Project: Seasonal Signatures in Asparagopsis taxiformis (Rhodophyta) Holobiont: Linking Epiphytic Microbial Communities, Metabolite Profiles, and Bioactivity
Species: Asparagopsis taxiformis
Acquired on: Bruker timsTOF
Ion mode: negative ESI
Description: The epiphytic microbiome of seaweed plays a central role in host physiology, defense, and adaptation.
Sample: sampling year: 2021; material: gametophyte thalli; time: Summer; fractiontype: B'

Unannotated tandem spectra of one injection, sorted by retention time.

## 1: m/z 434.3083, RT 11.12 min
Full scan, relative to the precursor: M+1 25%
Mz <- c(312.2915, 337.3134)
intensity <- c(100, 38)

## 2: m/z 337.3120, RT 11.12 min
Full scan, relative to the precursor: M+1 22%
Mz <- c(337.3100)
intensity <- c(100)

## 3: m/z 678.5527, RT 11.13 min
Mz <- c(126.9059, 205.0891, 642.5734)
intensity <- c(100, 10, 8)

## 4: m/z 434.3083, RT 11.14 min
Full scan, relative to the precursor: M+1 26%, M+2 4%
Mz <- c(126.9046, 139.0201, 312.2917, 337.3112)
intensity <- c(35, 43, 52, 100)

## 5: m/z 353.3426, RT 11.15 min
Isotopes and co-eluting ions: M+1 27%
Mz <- c(306.1993, 353.3423)
intensity <- c(9, 100)

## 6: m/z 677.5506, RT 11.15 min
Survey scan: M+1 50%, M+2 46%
Mz <- c(126.9053, 677.5491)
intensity <- c(100, 18)

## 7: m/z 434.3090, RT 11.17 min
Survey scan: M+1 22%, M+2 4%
Mz <- c(139.0231, 312.2859, 314.2961, 339.3265, 360.8434)
intensity <- c(33, 100, 30, 37, 37)

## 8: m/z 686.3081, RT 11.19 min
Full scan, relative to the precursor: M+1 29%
Mz <- c(126.9043, 353.3418, 423.2312, 641.5732, 642.5736)
intensity <- c(7, 2, 3, 100, 24)

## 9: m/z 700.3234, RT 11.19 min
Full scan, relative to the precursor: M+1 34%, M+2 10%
Mz <- c(126.9060, 312.2907, 641.5728, 642.5746)
intensity <- c(3, 6, 100, 31)

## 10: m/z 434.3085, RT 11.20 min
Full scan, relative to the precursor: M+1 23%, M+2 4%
Mz <- c(126.9054, 312.2890, 313.2893)
intensity <- c(90, 100, 67)

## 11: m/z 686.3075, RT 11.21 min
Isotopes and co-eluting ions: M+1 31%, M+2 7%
Mz <- c(312.2865, 357.2804, 391.0218, 456.2649, 496.2726, 641.5700, 642.5749)
intensity <- c(9, 4, 3, 4, 3, 100, 39)

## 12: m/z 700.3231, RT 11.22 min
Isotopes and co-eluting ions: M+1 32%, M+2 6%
Mz <- c(126.9043, 264.9914, 312.2895, 313.2946, 476.2709, 641.5721, 642.5749)
intensity <- c(3, 2, 12, 2, 2, 100, 26)

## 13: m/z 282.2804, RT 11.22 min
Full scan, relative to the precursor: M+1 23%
Mz <- c(167.6068)
intensity <- c(100)

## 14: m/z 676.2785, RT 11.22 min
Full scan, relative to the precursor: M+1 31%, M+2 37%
Mz <- c(126.9055, 227.2010, 253.2175, 254.2209, 283.2852, 284.2863)
intensity <- c(100, 42, 43, 50, 97, 99)

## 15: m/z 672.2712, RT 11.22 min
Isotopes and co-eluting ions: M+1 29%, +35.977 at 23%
Mz <- c(282.2808, 283.2826)
intensity <- c(100, 18)

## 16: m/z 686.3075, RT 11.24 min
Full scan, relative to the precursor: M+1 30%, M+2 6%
Mz <- c(312.2910, 313.2907, 325.0063, 476.2708, 497.2876, 516.2933, 534.3544, 641.5722, 642.5762)
intensity <- c(14, 4, 2, 4, 2, 3, 3, 100, 32)

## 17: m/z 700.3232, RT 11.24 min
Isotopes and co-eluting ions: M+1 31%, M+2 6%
Mz <- c(126.9056, 312.2902, 313.2965, 476.2755, 496.2815, 497.2840, 516.2859, 641.5724, 642.5751)
intensity <- c(2, 19, 4, 5, 4, 3, 3, 100, 27)

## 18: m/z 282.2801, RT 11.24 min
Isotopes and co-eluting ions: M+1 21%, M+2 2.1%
Mz <- c(282.2804)
intensity <- c(100)

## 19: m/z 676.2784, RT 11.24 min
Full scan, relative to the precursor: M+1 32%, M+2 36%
Mz <- c(126.9039, 283.2817, 284.2827, 618.4834)
intensity <- c(95, 86, 100, 75)

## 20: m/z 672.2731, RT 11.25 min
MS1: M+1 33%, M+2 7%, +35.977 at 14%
Mz <- c(282.2807, 283.2844)
intensity <- c(100, 17)

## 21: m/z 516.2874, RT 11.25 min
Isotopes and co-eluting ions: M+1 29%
Mz <- c(245.0140, 416.2602, 496.2876)
intensity <- c(93, 100, 93)

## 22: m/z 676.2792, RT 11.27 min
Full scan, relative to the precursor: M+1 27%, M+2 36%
Mz <- c(126.9056, 241.2168, 242.2167, 253.2151, 254.2198, 282.2789, 283.2828, 284.2874, 437.0622, 511.2463)
intensity <- c(100, 53, 47, 51, 45, 49, 94, 80, 46, 45)

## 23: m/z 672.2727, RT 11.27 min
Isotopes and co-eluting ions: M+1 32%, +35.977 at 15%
Mz <- c(282.2805, 283.2841)
intensity <- c(100, 16)

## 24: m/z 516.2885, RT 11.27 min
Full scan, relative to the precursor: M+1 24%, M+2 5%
Mz <- c(456.2717, 473.3862, 476.2787)
intensity <- c(62, 100, 34)

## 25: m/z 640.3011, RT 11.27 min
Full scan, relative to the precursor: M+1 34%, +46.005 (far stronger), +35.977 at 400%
Mz <- c(161.1015, 162.1043, 257.2138, 267.7250, 312.2923)
intensity <- c(100, 32, 36, 28, 44)

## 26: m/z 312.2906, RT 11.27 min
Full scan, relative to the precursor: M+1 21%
Mz <- c(274.8831, 312.2889)
intensity <- c(100, 79)

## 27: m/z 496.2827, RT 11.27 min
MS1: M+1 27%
Mz <- c(126.9042, 363.1834, 364.1843, 365.1844, 397.3667, 433.2601, 434.2599, 435.2603, 436.2646)
intensity <- c(10, 100, 28, 12, 8, 76, 13, 24, 10)

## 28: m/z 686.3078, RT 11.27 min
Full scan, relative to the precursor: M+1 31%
Mz <- c(312.2436, 312.2896, 313.3005, 476.2695, 477.2767, 516.2818, 589.2415, 641.5253, 641.5716, 642.5785)
intensity <- c(3, 16, 4, 6, 4, 5, 4, 5, 100, 24)

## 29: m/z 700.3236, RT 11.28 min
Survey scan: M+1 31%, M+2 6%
Mz <- c(264.9914, 312.2911, 313.2947, 456.2719, 476.2747, 516.2879, 517.2934, 540.2695, 641.5724, 642.5756)
intensity <- c(2, 32, 9, 3, 7, 4, 2, 3, 100, 34)

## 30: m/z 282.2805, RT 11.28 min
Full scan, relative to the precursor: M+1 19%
Mz <- c(281.2509, 282.2817)
intensity <- c(92, 100)

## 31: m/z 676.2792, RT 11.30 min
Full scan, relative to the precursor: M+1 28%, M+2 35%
Mz <- c(126.9051, 283.2871, 284.2803)
intensity <- c(100, 82, 80)

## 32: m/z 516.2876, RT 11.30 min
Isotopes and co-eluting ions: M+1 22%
Mz <- c(126.9055, 477.2818)
intensity <- c(93, 100)

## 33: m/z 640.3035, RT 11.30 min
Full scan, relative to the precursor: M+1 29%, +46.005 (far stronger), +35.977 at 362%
Mz <- c(126.9043, 161.1007, 163.1004, 312.2899, 517.2921)
intensity <- c(31, 100, 21, 74, 18)

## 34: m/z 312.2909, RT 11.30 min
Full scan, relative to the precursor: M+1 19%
Mz <- c(312.2920)
intensity <- c(100)

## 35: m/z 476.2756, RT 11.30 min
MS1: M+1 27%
Mz <- c(287.8000, 436.2638, 445.4178, 474.3898)
intensity <- c(32, 25, 26, 100)

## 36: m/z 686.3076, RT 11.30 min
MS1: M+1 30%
Mz <- c(126.9060, 198.9992, 312.2907, 313.2954, 391.0224, 476.2747, 548.0987, 641.5722, 641.6129, 642.5731)
intensity <- c(3, 4, 33, 6, 4, 6, 4, 100, 3, 29)

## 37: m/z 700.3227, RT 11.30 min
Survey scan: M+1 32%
Mz <- c(126.9043, 312.2907, 313.2946, 456.2690, 476.2761, 496.2841, 516.2896, 517.2910, 641.5728, 642.5741)
intensity <- c(3, 41, 8, 6, 7, 5, 6, 3, 100, 29)

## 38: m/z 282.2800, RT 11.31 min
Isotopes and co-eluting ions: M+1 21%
Mz <- c(281.2430, 282.2471, 282.2801)
intensity <- c(59, 43, 100)

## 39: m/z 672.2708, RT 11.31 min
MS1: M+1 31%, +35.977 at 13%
Mz <- c(282.2800, 283.2838)
intensity <- c(100, 15)

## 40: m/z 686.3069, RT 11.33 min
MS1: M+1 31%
Mz <- c(312.2909, 313.2933, 391.0195, 456.2722, 496.2848, 516.2910, 641.5712, 642.5759, 643.5802)
intensity <- c(20, 4, 4, 8, 4, 3, 100, 28, 3)

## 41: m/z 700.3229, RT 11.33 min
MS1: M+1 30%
Mz <- c(126.9055, 284.9967, 312.2916, 313.2940, 456.2713, 476.2762, 496.2818, 516.2892, 641.5720, 642.5762)
intensity <- c(4, 3, 44, 7, 5, 7, 9, 7, 100, 33)

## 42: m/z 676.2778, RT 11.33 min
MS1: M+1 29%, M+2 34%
Mz <- c(126.9058, 282.2743, 283.2820, 284.2865)
intensity <- c(100, 43, 44, 61)

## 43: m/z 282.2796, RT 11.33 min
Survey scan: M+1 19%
Mz <- c(281.2471, 282.2793)
intensity <- c(37, 100)

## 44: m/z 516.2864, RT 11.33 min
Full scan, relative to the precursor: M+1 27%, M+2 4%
Mz <- c(473.3790)
intensity <- c(100)

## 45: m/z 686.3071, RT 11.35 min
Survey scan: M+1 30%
Mz <- c(126.9045, 264.9893, 312.2922, 312.3156, 313.2926, 502.9023, 516.2869, 535.3492, 641.5723, 642.5778)
intensity <- c(9, 5, 12, 6, 7, 6, 5, 5, 100, 41)

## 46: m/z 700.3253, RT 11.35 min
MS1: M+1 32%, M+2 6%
Mz <- c(312.2904, 313.2916, 456.2703, 476.2572, 476.2765, 496.2870, 497.2850, 516.2856, 641.5719, 642.5744)
intensity <- c(33, 6, 4, 2, 4, 3, 2, 6, 100, 28)

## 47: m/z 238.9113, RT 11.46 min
Mz <- c(218.9052, 221.0650)
intensity <- c(52, 100)

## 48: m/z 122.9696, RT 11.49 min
Mz <- c(122.9702)
intensity <- c(100)

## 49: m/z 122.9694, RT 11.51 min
Mz <- c(122.9685)
intensity <- c(100)

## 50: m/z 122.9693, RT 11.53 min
Mz <- c(122.9696)
intensity <- c(100)

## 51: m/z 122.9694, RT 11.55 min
Mz <- c(122.9691)
intensity <- c(100)

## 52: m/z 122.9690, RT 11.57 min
Mz <- c(122.9692)
intensity <- c(100)

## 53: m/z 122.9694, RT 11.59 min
Mz <- c(122.9692)
intensity <- c(100)

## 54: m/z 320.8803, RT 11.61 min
Mz <- c(255.9040, 280.8694, 281.8695, 300.8732, 301.8716, 302.8677)
intensity <- c(16, 100, 19, 49, 22, 32)

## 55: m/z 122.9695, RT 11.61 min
Mz <- c(122.9694)
intensity <- c(100)

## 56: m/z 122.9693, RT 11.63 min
Mz <- c(122.9693)
intensity <- c(100)

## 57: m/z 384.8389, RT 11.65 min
Mz <- c(126.9055, 384.8344)
intensity <- c(100, 55)

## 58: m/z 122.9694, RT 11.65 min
Mz <- c(122.9696)
intensity <- c(100)

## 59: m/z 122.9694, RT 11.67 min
Mz <- c(122.9689)
intensity <- c(100)

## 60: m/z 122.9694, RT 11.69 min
Mz <- c(122.9695)
intensity <- c(100)
